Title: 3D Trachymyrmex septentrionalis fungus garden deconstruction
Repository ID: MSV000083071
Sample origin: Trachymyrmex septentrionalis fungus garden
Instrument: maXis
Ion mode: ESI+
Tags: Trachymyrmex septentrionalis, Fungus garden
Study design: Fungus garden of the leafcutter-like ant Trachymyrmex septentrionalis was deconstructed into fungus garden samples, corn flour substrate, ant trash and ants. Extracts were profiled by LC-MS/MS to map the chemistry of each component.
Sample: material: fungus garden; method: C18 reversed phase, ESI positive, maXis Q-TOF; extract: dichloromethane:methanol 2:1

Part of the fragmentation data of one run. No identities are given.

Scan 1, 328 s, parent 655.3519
- over 20%: 365.1634 347.1536 331.1881
- 5 to 20%: 366.1665 383.1754
- up to 5%: 348.1569 355.1791 332.1916 329.1413 367.1658

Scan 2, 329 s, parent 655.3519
- over 20%: 365.1629 331.1880 347.1500
- 5 to 20%: 347.1769 349.1992 261.1065 332.1914 366.1572 339.1862 351.1837

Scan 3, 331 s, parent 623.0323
- over 20%: 623.0318 540.0049 477.9881 558.0154 393.9686 475.9914
- 5 to 20%: 455.9862 415.9696 413.9747 331.9534

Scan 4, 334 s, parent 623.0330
- over 20%: 623.0309 540.0056 477.9896 558.0176 475.9937 455.9860
- 5 to 20%: 393.9698 413.9761 415.9723 541.0093

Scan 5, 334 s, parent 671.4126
- over 20%: 363.2120 331.1862 332.1897
- 5 to 20%: 364.2191 333.2002 335.2180 313.1803 357.1996 345.2023
- up to 5%: 353.1761

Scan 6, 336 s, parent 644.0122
- over 20%: 331.1874 333.2022 335.2195 332.1905
- 5 to 20%: 334.2060
- up to 5%: 336.2166 338.2181 602.0208 337.2362 147.0456

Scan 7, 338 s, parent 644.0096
- over 20%: 333.2013
- 5 to 20%: 335.2220 334.2048 644.0164 331.1809 334.2724 177.0574 333.1605 147.0448 185.0788

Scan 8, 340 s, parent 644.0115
- over 20%: 333.2023 335.2161
- 5 to 20%: 334.2038 644.0054 331.1868 336.2235 334.2715
- up to 5%: 186.1074 147.0425 145.0311

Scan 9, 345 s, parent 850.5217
- over 20%: 542.3214 483.2487 146.9829 543.3263 484.2507 337.2726
- 5 to 20%: 359.2499
- up to 5%: 544.3267 338.2730 184.0626

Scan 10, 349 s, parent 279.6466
- over 20%: 184.0737
- 5 to 20%: 216.9774 228.9787 95.0879 105.0730 104.1089 123.1173 149.0115 107.0890 240.0993

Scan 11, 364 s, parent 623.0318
- over 20%: 540.0061 623.0313 558.0167 477.9897 393.9709 455.9879 475.9940
- 5 to 20%: 331.9531 415.9730 413.9745

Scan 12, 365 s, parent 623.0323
- over 20%: 623.0333 540.0065 477.9907 558.0184 475.9946
- 5 to 20%: 455.9883 393.9707 415.9745 413.9782 331.9538

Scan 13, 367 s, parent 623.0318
- over 20%: 623.0316 540.0056 477.9892 558.0168 475.9931 393.9711
- 5 to 20%: 455.9869 413.9783 415.9719 331.9533

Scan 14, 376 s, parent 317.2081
- over 20%: 145.0515 169.0509 154.0243 286.1790 262.0487 149.0639 226.0407 187.1166 141.1056 260.0631

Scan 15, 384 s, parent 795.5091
- over 20%: 795.5064
- up to 5%: 317.2010 367.1866 209.1215 514.3171 729.4310 339.1811 437.2064 372.1317 319.2253

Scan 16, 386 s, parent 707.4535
- over 20%: 707.4543
- up to 5%: 176.0396 539.2623 644.0005 202.1096 279.1238 649.4498 184.0689 666.6543 218.1266

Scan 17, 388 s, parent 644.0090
- over 20%: 351.1589 319.2250 347.2109 349.1624
- 5 to 20%: 351.2462 320.2319 261.1089 644.0134 321.2296 353.1969

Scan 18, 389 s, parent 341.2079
- over 20%: 341.2048
- 5 to 20%: 258.1697 283.2673 202.1116 102.0935 124.1184 140.1433 101.0282 259.1732 157.0216

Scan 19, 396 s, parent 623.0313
- over 20%: 540.0064 623.0317 477.9902 558.0161 475.9949 393.9699 455.9884
- 5 to 20%: 413.9765 415.9708 331.9535

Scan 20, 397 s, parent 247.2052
- over 20%: 107.0510 135.0798 163.1142
- 5 to 20%: 136.0842 108.0546 124.0905 164.1111 121.0658
- up to 5%: 123.0578 106.8907

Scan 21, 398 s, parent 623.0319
- over 20%: 540.0059 623.0311 477.9894 558.0176 475.9944 393.9706 455.9854
- 5 to 20%: 415.9729 331.9534 541.0108

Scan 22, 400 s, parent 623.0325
- over 20%: 623.0321 540.0068 477.9898 558.0165 393.9712 455.9898 475.9956
- 5 to 20%: 413.9761 415.9716 541.0081

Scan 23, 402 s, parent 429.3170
- over 20%: 429.3170
- 5 to 20%: 239.1348 145.0991 173.1013 240.1509 202.1342 293.2309 365.2959 252.1863 283.2069

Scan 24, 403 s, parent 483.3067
- over 20%: 483.3056 437.3017 423.2519 438.3017 163.0735 309.2171 424.2621 465.2956
- 5 to 20%: 201.0900 283.1666

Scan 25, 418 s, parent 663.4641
- over 20%: 663.4665
- 5 to 20%: 519.2585 622.0425
- up to 5%: 520.2679 165.1037 250.1106 368.3400 165.1259 227.1059 301.0684

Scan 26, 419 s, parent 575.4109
- over 20%: 575.4116
- 5 to 20%: 519.2576 364.3168
- up to 5%: 520.2627 102.0939 161.1284 125.1349 569.1550 203.0281 508.9108

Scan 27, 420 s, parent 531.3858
- over 20%: 531.3870 363.1696 307.1090
- 5 to 20%: 251.0440
- up to 5%: 419.2375 364.1750 247.1752 178.0563 475.2952 138.0524

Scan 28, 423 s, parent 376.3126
- over 20%: 368.3510 102.0936 311.2916 302.1971 123.1186 202.1085 369.3560 312.2941
- 5 to 20%: 374.2996 303.1982

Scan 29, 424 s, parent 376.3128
- over 20%: 368.3486 302.1949 311.2934 102.0926 123.1184 369.3550 312.2977
- 5 to 20%: 374.3051 128.1069 303.1992

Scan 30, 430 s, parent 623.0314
- over 20%: 623.0327 540.0056 477.9887 558.0183 393.9704 475.9927
- 5 to 20%: 455.9875 413.9768 415.9722 541.0077

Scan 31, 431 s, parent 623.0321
- over 20%: 623.0310 540.0066 477.9893 558.0169 475.9937
- 5 to 20%: 393.9700 455.9889 413.9778 541.0087 415.9720

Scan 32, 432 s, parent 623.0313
- over 20%: 540.0073 623.0324 477.9894 558.0172 475.9927 393.9695 455.9871
- 5 to 20%: 415.9735 413.9753 541.0128

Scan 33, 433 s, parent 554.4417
- over 20%: 340.3202 283.2640 341.3246
- 5 to 20%: 123.1190 554.4432 284.2657 102.0938
- up to 5%: 366.3397 300.2952 299.1949

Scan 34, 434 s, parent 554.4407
- over 20%: 340.3201 283.2637 341.3232
- 5 to 20%: 123.1197 554.4451 102.0927 284.2644
- up to 5%: 552.6027 366.3389 367.3413

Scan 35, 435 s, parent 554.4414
- over 20%: 340.3202 283.2652 341.3234 552.6083
- 5 to 20%: 123.1189 102.0913 366.3337 554.4438 95.0882 284.2674

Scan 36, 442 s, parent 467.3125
- over 20%: 467.3152 368.3505 465.2967
- 5 to 20%: 311.2953 339.2316 369.3559 328.3294 449.2971 123.1198 312.2937

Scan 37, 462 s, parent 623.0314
- over 20%: 540.0055 623.0317 477.9899 558.0171 455.9867 475.9938 393.9701
- 5 to 20%: 415.9728 413.9759 331.9539

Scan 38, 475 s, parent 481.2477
- over 20%: 481.2525
- 5 to 20%: 275.0790 425.1909 355.2231 479.2769 162.9352 479.3307 478.5371 239.0462 426.1852

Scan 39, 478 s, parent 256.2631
- over 20%: 256.2621
- 5 to 20%: 238.2500 182.1873 194.1932 97.9274 210.2161 95.0833 162.1748 102.0940 241.2651

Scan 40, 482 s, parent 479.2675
- over 20%: 479.2662
- 5 to 20%: 256.2982 437.2948 225.0373 477.3905 161.0719 237.1530 151.1546 284.3246 121.0791

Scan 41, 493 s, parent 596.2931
- over 20%: 596.2924 593.6779
- 5 to 20%: 592.6703 497.2812 594.6795
- up to 5%: 441.2109 498.2879 594.6164 137.1311 123.1196

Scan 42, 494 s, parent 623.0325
- over 20%: 540.0059 623.0336 477.9899 558.0154 475.9913
- 5 to 20%: 455.9868 393.9711 415.9708 413.9766 541.0078

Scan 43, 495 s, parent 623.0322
- over 20%: 540.0070 623.0328 477.9883 558.0194 475.9957 393.9696
- 5 to 20%: 455.9849 413.9769 415.9737 541.0101

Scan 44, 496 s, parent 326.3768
- over 20%: 284.3296 324.3271 326.3761 285.3363
- 5 to 20%: 306.3145 307.3250 95.0924 171.0043 240.1886 110.0710

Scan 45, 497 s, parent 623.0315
- over 20%: 540.0057 623.0314 477.9871 558.0174 475.9946
- 5 to 20%: 455.9856 393.9704 415.9722 413.9789 331.9524

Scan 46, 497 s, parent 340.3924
- over 20%: 340.3920
- 5 to 20%: 298.3094 256.2640
- up to 5%: 338.3455 257.2677 299.3136 111.1165 147.1127 338.1700 258.2773

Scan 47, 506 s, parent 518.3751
- over 20%: 361.1920 417.2546 305.1298 362.1951
- 5 to 20%: 418.2583 473.3159 249.0678 306.1324
- up to 5%: 474.3224 363.1967

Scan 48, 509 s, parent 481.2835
- over 20%: 481.2829
- up to 5%: 256.2976

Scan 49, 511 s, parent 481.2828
- over 20%: 481.2827
- 5 to 20%: 256.3001
- up to 5%: 284.3275 283.2675 352.3929 228.2723 227.2069 466.4831 357.3874 228.2266

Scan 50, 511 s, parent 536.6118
- over 20%: 536.6122 377.1872
- 5 to 20%: 321.1248 433.2512 378.1913
- up to 5%: 265.0625 284.3312 434.2534 322.1277 489.3115

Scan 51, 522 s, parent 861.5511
- over 20%: 415.1734 471.2367 527.2998 416.1752 472.2425 528.3038
- 5 to 20%: 563.2280 861.5614 675.3491 581.2422

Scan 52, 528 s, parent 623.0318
- over 20%: 540.0054 623.0328 477.9884 558.0170 393.9700
- 5 to 20%: 475.9941 455.9875 413.9770 620.7024 415.9703

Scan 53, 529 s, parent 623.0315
- over 20%: 623.0325 540.0059 477.9885 558.0172 475.9937
- 5 to 20%: 455.9869 393.9708 541.0065 620.7066 415.9740

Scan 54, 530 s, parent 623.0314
- over 20%: 540.0054 623.0321 477.9881 558.0185 393.9697 475.9950 455.9893
- 5 to 20%: 415.9726 541.0088 413.9738

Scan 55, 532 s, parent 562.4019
- over 20%: 363.1718 307.1088 419.2332 364.1774
- 5 to 20%: 251.0473 475.2985 420.2369 308.1081
- up to 5%: 476.3026 256.2992

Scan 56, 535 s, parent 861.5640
- over 20%: 549.3299 550.3397 567.3423 568.3484 493.2683 283.0211 754.4951 551.3422 624.4117 609.4006

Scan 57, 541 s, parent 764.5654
- over 20%: 764.5645
- up to 5%: 184.0764 496.3250 576.5117 377.3260 577.5166 584.4968 203.0523 602.5157 511.3325

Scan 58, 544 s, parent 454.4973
- over 20%: 300.3246 452.5171 301.3289
- up to 5%: 282.3137 302.3252 338.3737 283.3182 200.2354 328.3583 187.0359

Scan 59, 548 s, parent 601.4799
- over 20%: 601.4789
- 5 to 20%: 321.2380 319.2235
- up to 5%: 322.2365 599.4733 320.2254 219.1777 598.5106 125.0969 411.3600

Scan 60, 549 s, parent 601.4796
- over 20%: 601.4774
- 5 to 20%: 319.2234 411.3604 320.2266 599.5145
- up to 5%: 599.4583 412.3649 321.2357 142.1229 598.5015

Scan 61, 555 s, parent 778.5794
- over 20%: 778.5807
- up to 5%: 184.0740 496.3259 598.5170

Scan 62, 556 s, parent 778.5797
- over 20%: 778.5789
- up to 5%: 184.0742 496.3214 598.5233

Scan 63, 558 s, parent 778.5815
- over 20%: 778.5781 184.0739
- up to 5%: 774.5733 707.6370 775.5854 497.3235 609.6674 207.9998 263.2465 473.3103

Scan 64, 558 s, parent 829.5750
- over 20%: 755.5013 756.5007 829.5706 716.4399 754.4998 757.5099
- 5 to 20%: 726.5014 773.5121 717.4445 718.4478

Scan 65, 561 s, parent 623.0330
- over 20%: 623.0297 540.0043 477.9884 558.0167 455.9859 393.9684 475.9930
- 5 to 20%: 620.7067 331.9544 413.9756

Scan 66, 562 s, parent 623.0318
- over 20%: 623.0322 540.0057 477.9889 558.0168 475.9940 620.7074 455.9857
- 5 to 20%: 393.9701 415.9705 413.9745

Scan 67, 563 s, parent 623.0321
- over 20%: 623.0303 540.0037 477.9881 558.0128 620.7035 475.9942
- 5 to 20%: 455.9873 393.9694 413.9736 541.0065

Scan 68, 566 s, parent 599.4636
- over 20%: 599.4641
- 5 to 20%: 317.2063 597.4929 318.2142 312.3162 124.0876 343.2138 233.1506 310.3210 344.2190

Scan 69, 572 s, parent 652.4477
- over 20%: 495.2651 551.3290 439.2014 496.2666 607.3923 552.3302
- 5 to 20%: 608.3942 440.2061 497.2755 383.1396

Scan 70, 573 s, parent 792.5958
- over 20%: 792.5939
- up to 5%: 184.0703 482.3210 219.1709 188.1001 238.1167 235.1381 317.1175 393.3118 185.1053

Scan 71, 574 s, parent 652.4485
- over 20%: 495.2641 551.3256 439.2028 496.2666 552.3300
- 5 to 20%: 607.3903 440.2072 497.2743
- up to 5%: 608.4060 649.7425

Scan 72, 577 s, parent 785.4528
- over 20%: 785.4520 184.0726
- up to 5%: 783.5392 219.1776 207.9900 701.4246 135.1230 295.2370 783.2505 149.0596

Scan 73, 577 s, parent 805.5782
- over 20%: 772.5781 773.5816 511.3542 219.1756 568.4296
- 5 to 20%: 805.5769 512.3651 774.5856 553.3997 569.4310

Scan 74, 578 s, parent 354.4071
- over 20%: 354.4075
- up to 5%: 336.3658 352.3640 111.0957 97.1029 337.3631 98.0974 95.0903 112.1073

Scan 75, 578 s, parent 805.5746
- over 20%: 772.5757 773.5804 511.3547 305.1847 774.5919 805.5849 676.4459 553.4082
- 5 to 20%: 219.1738 568.4174

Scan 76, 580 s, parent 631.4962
- over 20%: 474.3123 530.3752 586.4376 475.3154 531.3787
- 5 to 20%: 418.2497 587.4415 419.2513
- up to 5%: 532.3840 476.3190

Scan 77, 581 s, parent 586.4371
- over 20%: 474.3118 418.2492 475.3146 530.3750
- 5 to 20%: 362.1862 531.3779 419.2516 586.4371
- up to 5%: 476.3194 363.1912

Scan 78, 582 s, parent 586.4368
- over 20%: 474.3118 418.2488 475.3172 530.3765
- 5 to 20%: 362.1853 419.2540 531.3830 306.1240 586.4322 476.3129

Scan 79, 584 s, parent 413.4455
- over 20%: 368.3875 369.3922
- 5 to 20%: 411.4782 410.4718 149.1348 156.1784 119.0874 159.1124 284.3361
- up to 5%: 100.0773

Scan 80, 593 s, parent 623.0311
- over 20%: 540.0070 623.0352 620.7131 477.9913 393.9689 558.0176 455.9832
- 5 to 20%: 331.9501 413.9767 475.9972

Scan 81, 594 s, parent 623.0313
- over 20%: 623.0306 540.0044 620.7028 477.9897 558.0132 475.9936 393.9723
- 5 to 20%: 413.9763 415.9726 455.9883

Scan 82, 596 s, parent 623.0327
- over 20%: 623.0320 540.0056 620.7085 477.9899 558.0179 475.9945
- 5 to 20%: 331.9551 393.9689 415.9764 413.9796

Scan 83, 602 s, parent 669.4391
- over 20%: 669.4370
- 5 to 20%: 622.0338
- up to 5%: 667.5803 537.3309 215.1840 300.2758 288.2797 168.0382 227.1444 287.9582

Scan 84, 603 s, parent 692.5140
- over 20%: 535.3317 591.3922 536.3336 647.4566 592.4035
- 5 to 20%: 537.3179 648.4558 593.3838 479.2682 481.2430

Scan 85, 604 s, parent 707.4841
- over 20%: 639.4946 640.4966 481.2487 537.3149
- 5 to 20%: 607.3838 641.5036 593.3727 495.2525 551.3256 669.4440

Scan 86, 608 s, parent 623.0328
- over 20%: 623.0336 540.0052 620.7062 477.9874 393.9720
- 5 to 20%: 475.9877 558.0197 415.9720 331.9511 457.9886

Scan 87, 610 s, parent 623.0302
- over 20%: 540.0031 623.0316 620.7067 477.9868
- 5 to 20%: 415.9720 558.0336 413.9731 558.0060 393.9727 455.9919

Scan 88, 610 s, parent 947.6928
- over 20%: 947.6995
- 5 to 20%: 651.4609 652.4658 945.6700
- up to 5%: 319.2284 653.4741 943.6595 333.2044 880.4734 263.2302

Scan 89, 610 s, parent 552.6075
- over 20%: 550.6164 356.3888 552.6024 296.3277
- 5 to 20%: 267.2673 300.3240 357.3901 338.3721 371.2171 284.3234

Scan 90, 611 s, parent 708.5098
- over 20%: 551.3265 495.2641 607.3905 663.4511 552.3302 608.3923 496.2673 664.4572
- 5 to 20%: 439.2003 609.3993

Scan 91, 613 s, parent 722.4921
- over 20%: 685.4342 495.2641 551.3264 607.3892
- 5 to 20%: 552.3303 608.3914 496.2676 663.4510 439.2030 664.4554

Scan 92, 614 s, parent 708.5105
- over 20%: 551.3287 495.2651 607.3917 663.4520 496.2702 552.3330 608.3932 664.4561
- 5 to 20%: 439.2090 497.2762

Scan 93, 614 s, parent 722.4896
- over 20%: 685.4360 551.3284 495.2660 607.3892
- 5 to 20%: 663.4556 608.3952 496.2664 552.3293 439.2049 664.4666

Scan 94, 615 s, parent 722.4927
- over 20%: 685.4365 495.2648 551.3282 607.3925
- 5 to 20%: 552.3350 496.2674 663.4547 439.2032 608.3932 664.4597

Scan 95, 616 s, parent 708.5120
- over 20%: 551.3287 495.2652 607.3902 663.4554 552.3313 608.3954 496.2691 664.4584
- 5 to 20%: 439.2030 609.4010

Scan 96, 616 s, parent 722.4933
- over 20%: 685.4351 495.2644 551.3273 607.3902
- 5 to 20%: 663.4524 552.3302 496.2673 608.3939 439.2018
- up to 5%: 686.4380

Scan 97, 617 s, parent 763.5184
- over 20%: 101.0725 102.1291
- 5 to 20%: 164.0086 621.4830 120.9655
- up to 5%: 599.5023 97.0770 98.0713 622.4988 600.5065

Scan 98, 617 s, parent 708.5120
- over 20%: 495.2653 551.3276 607.3918 663.4536 552.3323 496.2693 608.3934 439.2041
- 5 to 20%: 664.4586 553.3354

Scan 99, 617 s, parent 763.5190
- over 20%: 101.0724
- 5 to 20%: 621.4882 102.1287 120.9659 164.0072 102.0741 622.4952 599.5073
- up to 5%: 98.0763 719.4452

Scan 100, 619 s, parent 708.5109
- over 20%: 495.2654 551.3277 607.3901 552.3321 663.4546 496.2689 608.3937 439.2013
- 5 to 20%: 664.4573 440.2034

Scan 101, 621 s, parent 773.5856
- over 20%: 773.5872 219.1733
- 5 to 20%: 220.1809 511.3477 305.1924
- up to 5%: 109.0765 221.1889 510.3492 512.3695 509.3433

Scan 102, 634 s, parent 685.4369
- over 20%: 685.4357 615.4960 616.5022
- up to 5%: 683.5864 323.1347 107.0871 239.2350 281.1641 136.1230 682.7391

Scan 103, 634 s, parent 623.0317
- over 20%: 540.0053 623.0334 620.7072 558.0134 477.9874 455.9904 475.9923 415.9713
- 5 to 20%: 393.9651 331.9500

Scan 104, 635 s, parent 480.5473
- over 20%: 480.5477
- 5 to 20%: 282.3129 338.3757 340.3928
- up to 5%: 135.1208 269.1281 313.1378 256.2986 352.3932 115.0387

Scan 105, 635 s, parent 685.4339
- over 20%: 685.4338 615.5005 616.5043
- 5 to 20%: 615.4526 617.4940 683.6202 618.5117
- up to 5%: 313.2702 323.1390 505.3426

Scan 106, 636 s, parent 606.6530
- over 20%: 606.6560
- 5 to 20%: 284.2917 329.2467 267.2701 604.6282
- up to 5%: 565.4324 135.0011 282.2781 565.9901 603.5378

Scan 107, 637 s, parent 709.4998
- over 20%: 641.5054 642.5042
- 5 to 20%: 495.2669 607.3987 608.3931 551.3329 707.4191 552.3246 643.5031 663.4482

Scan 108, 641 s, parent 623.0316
- over 20%: 623.0363 540.0054 620.7070 558.0119 477.9960 393.9718 475.9998
- 5 to 20%: 541.0142 351.9655 300.3280

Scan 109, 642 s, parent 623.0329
- over 20%: 623.0331 540.0045 477.9865 620.6988 455.9768 558.0108 475.9901
- 5 to 20%: 393.9715 415.9766 351.9623

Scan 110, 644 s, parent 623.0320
- over 20%: 623.0370 540.0067 620.7028 477.9902 413.9761 558.0122
- 5 to 20%: 393.9686 415.9678 300.3273 475.9966

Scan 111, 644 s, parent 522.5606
- over 20%: 522.5673
- 5 to 20%: 270.2832 268.3030 270.3174 352.3588 256.2632 296.3336 163.0418 520.5749 242.2584

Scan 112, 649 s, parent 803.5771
- over 20%: 735.5899 736.5908
- 5 to 20%: 737.6044 735.4810
- up to 5%: 803.5757 736.4461 738.6015 733.6039 388.2488 543.2202

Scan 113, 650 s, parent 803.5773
- over 20%: 735.5928 736.5978
- 5 to 20%: 737.5961
- up to 5%: 803.5849 738.6061 734.6115 193.0495 309.1598 599.5016 311.1085

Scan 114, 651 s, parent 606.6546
- over 20%: 606.6545
- 5 to 20%: 284.3353 163.0724 243.2081 269.2742 268.2711 604.6669 359.1131 197.1041 268.3034

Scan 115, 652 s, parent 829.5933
- over 20%: 761.6063 762.6046 763.6089
- 5 to 20%: 461.2645
- up to 5%: 764.6722 278.1804 771.6238 518.3361 489.2661 340.3891

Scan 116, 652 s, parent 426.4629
- over 20%: 424.4854
- 5 to 20%: 338.3826 254.2869 256.2950 426.4640 339.3889 272.3051
- up to 5%: 202.0376 383.3962 105.0632

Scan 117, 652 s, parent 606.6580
- over 20%: 606.6586
- 5 to 20%: 338.3715 565.4361 604.6381 323.3333 540.4928 280.2814
- up to 5%: 95.0900 532.4442 508.3596

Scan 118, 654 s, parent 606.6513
- over 20%: 606.6555
- 5 to 20%: 590.6406 565.4408 564.4752 604.6707 267.2790 206.1004 508.5828 284.3276 244.2715
